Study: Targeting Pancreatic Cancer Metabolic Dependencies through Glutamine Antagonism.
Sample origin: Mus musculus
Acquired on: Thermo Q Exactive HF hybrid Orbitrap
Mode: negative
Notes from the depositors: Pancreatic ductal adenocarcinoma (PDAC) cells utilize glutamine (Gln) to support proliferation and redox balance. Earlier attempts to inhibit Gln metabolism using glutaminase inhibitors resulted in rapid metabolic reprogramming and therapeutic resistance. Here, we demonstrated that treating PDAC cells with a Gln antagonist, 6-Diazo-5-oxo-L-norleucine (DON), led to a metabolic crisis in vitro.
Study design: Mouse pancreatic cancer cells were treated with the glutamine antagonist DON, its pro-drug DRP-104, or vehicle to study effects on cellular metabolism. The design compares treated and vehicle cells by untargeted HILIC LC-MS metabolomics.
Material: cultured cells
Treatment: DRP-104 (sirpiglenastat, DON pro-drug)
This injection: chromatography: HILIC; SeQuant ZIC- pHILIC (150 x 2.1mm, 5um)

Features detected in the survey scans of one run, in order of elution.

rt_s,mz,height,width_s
7,249.1487,6.5e4,12
7,337.3109,6.4e4,7
7,154.0496,6.4e4,7
7,99.0437,6.4e4,7
7,299.2583,6.4e4,5
7,140.0342,6.3e4,6
7,211.1333,6.2e4,9
7,225.1851,6.2e4,6
7,121.0046,6.1e4,9
7,187.0965,6.1e4,9
7,78.0047,6.0e4,5
7,307.2632,5.8e4,5
7,121.8464,5.7e4,9
7,239.2005,5.6e4,9
7,152.0701,5.6e4,12
7,121.8078,5.4e4,7
7,78.0161,5.2e4,5
7,149.0600,5.0e4,11
7,78.0183,4.7e4,7
7,138.0297,4.7e4,7
7,311.2953,4.7e4,9
7,78.0019,4.6e4,16
7,144.0438,4.6e4,12
7,77.9863,4.6e4,7
7,77.9847,4.6e4,4
7,184.0604,4.4e4,14
7,168.1018,4.3e4,11
7,93.7386,4.2e4,7
7,83.0490,4.1e4,11
7,78.0149,4.1e4,7
7,239.1278,4.0e4,4
7,168.0659,4.0e4,12
7,213.1125,3.9e4,7
7,119.0237,3.7e4,6
7,181.0608,3.7e4,12
7,156.0656,3.6e4,9
7,285.1339,3.5e4,20
7,181.0864,3.4e4,7
7,187.0605,3.4e4,9
7,79.9561,3.4e4,9
